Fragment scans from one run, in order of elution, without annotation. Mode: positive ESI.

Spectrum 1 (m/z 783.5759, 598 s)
{301.141, 6};
{393.299, 100};
{394.302, 23};
{395.306, 3};
{413.267, 50};
{414.270, 14}

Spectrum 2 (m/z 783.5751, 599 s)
{301.140, 6};
{393.298, 100};
{394.301, 23};
{395.304, 3};
{413.266, 40};
{414.269, 12};
{415.273, 2}

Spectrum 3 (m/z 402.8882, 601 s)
{153.059, 32};
{166.069, 100};
{168.048, 33};
{178.068, 23};
{182.062, 29};
{194.098, 22};
{224.111, 39};
{250.126, 37};
{278.121, 24};
{294.117, 26}

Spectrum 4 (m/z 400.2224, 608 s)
{153.060, 18};
{166.068, 100};
{168.047, 41};
{169.056, 16};
{180.083, 25};
{182.064, 18};
{224.110, 29};
{250.125, 30};
{294.116, 13};
{296.130, 14}

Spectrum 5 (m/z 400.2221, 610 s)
{151.044, 22};
{152.052, 23};
{153.062, 32};
{166.068, 100};
{168.048, 67};
{182.065, 23};
{224.111, 38};
{250.126, 32};
{280.136, 32};
{296.131, 31}

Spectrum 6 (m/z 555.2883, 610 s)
{152.054, 17};
{153.062, 20};
{166.067, 45};
{168.047, 100};
{170.042, 14};
{195.104, 16};
{209.083, 13};
{224.110, 24};
{250.126, 18};
{280.140, 16}

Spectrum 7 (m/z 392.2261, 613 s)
{149.024, 100};
{150.028, 10};
{153.060, 8};
{166.068, 21};
{167.034, 9};
{224.110, 7};
{374.215, 7};
{376.230, 11};
{390.210, 8};
{392.224, 21}

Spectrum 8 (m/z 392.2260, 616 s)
{149.024, 100};
{150.028, 9};
{153.060, 10};
{166.068, 29};
{167.035, 9};
{224.111, 9};
{262.125, 7};
{376.232, 7};
{390.212, 10};
{392.225, 26}

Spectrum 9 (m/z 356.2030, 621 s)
{97.012, 11};
{152.053, 44};
{153.059, 11};
{164.052, 15};
{178.069, 25};
{179.078, 22};
{218.101, 11};
{258.131, 13};
{326.195, 100};
{327.199, 14}

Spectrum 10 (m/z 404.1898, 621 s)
{153.059, 24};
{166.068, 100};
{168.048, 36};
{178.068, 15};
{180.084, 16};
{182.063, 13};
{222.094, 18};
{224.111, 37};
{250.127, 24};
{294.117, 20}

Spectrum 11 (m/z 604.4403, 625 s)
{152.056, 10};
{153.060, 10};
{166.069, 32};
{168.046, 18};
{169.053, 15};
{224.110, 29};
{250.128, 12};
{376.232, 100};
{377.234, 27};
{604.441, 29}

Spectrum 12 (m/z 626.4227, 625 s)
{97.009, 13};
{140.052, 9};
{147.082, 9};
{166.069, 18};
{168.049, 25};
{169.053, 11};
{224.110, 12};
{358.221, 25};
{376.230, 100};
{626.423, 12}

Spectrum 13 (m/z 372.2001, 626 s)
{99.025, 28};
{105.079, 28};
{107.049, 39};
{152.054, 45};
{166.068, 100};
{168.050, 34};
{178.068, 46};
{190.068, 30};
{272.109, 33};
{272.152, 27}

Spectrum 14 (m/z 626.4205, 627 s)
{152.048, 14};
{166.069, 12};
{168.048, 33};
{169.055, 15};
{224.109, 18};
{344.202, 18};
{358.219, 27};
{374.214, 12};
{376.231, 100};
{398.215, 12}

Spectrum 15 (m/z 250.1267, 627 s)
{97.009, 5};
{135.085, 10};
{179.075, 6};
{191.114, 8};
{233.157, 7};
{250.127, 100}

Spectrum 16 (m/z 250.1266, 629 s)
{117.070, 7};
{135.080, 6};
{152.055, 10};
{166.070, 8};
{248.111, 8};
{250.126, 100}

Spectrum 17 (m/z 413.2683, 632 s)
{97.011, 7};
{152.052, 9};
{153.062, 9};
{166.070, 32};
{168.048, 33};
{169.056, 9};
{180.083, 7};
{250.127, 9};
{296.132, 8};
{413.268, 100}

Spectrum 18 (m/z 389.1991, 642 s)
{137.044, 23};
{149.024, 100};
{152.051, 35};
{153.060, 32};
{166.069, 95};
{178.069, 34};
{180.084, 29};
{224.108, 38};
{276.141, 26};
{374.214, 73}

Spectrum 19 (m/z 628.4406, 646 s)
{97.010, 12};
{168.049, 9};
{169.054, 8};
{224.111, 11};
{344.202, 12};
{358.218, 20};
{374.215, 18};
{376.232, 100};
{377.234, 27};
{628.439, 26}

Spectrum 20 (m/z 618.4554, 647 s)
{152.054, 44};
{153.059, 43};
{166.069, 100};
{168.049, 76};
{224.112, 42};
{236.075, 36};
{250.127, 35};
{279.122, 44};
{296.133, 41};
{376.229, 90}

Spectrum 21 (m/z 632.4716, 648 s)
{97.011, 10};
{140.054, 7};
{166.070, 5};
{344.205, 9};
{358.221, 14};
{376.232, 100};
{377.234, 23};
{378.230, 8};
{630.456, 24};
{632.471, 43}

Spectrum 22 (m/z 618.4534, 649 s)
{166.071, 50};
{168.047, 100};
{169.057, 44};
{220.088, 38};
{224.112, 83};
{225.117, 34};
{376.229, 63};
{377.235, 38};
{392.227, 45};
{618.451, 51}

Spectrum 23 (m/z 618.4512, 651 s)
{166.068, 55};
{168.048, 98};
{222.092, 40};
{224.108, 100};
{278.117, 40};
{327.249, 33};
{376.228, 69};
{390.210, 44};
{616.431, 38};
{618.456, 52}

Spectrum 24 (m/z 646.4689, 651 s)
{152.051, 23};
{153.059, 25};
{168.048, 33};
{344.203, 18};
{372.194, 23};
{376.229, 100};
{377.231, 20};
{390.210, 31};
{390.245, 34};
{644.468, 67}

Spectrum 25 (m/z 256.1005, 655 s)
{152.053, 9};
{172.096, 100};
{173.101, 32};
{174.099, 8};
{186.117, 7};
{194.078, 14};
{220.077, 8};
{238.088, 16};
{239.093, 6};
{254.101, 25}

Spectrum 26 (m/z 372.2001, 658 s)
{107.048, 100};
{117.072, 40};
{119.083, 38};
{161.093, 50};
{178.069, 49};
{204.079, 42};
{342.186, 61};
{356.200, 52};
{358.222, 56};
{370.300, 38}

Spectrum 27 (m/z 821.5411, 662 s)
{152.050, 8};
{153.060, 8};
{166.068, 9};
{168.049, 13};
{224.110, 7};
{250.128, 11};
{278.120, 8};
{280.136, 7};
{432.219, 9};
{821.542, 100}

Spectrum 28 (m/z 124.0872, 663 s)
{123.092, 13};
{124.087, 100}

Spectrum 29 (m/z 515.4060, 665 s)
{166.068, 10};
{178.068, 9};
{184.042, 12};
{193.119, 95};
{193.153, 9};
{194.121, 11};
{224.112, 9};
{237.109, 63};
{239.116, 9};
{515.404, 100}

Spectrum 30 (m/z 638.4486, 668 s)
{153.063, 8};
{166.068, 15};
{168.048, 16};
{250.125, 7};
{296.129, 8};
{329.270, 6};
{509.310, 13};
{635.450, 100};
{636.451, 90};
{638.440, 9}

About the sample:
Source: Cyanobacteria
Instrument: maXis
Study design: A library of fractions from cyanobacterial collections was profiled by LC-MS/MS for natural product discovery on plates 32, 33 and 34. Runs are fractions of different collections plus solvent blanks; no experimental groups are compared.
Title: Cyanobacteria Plate 32 33 34
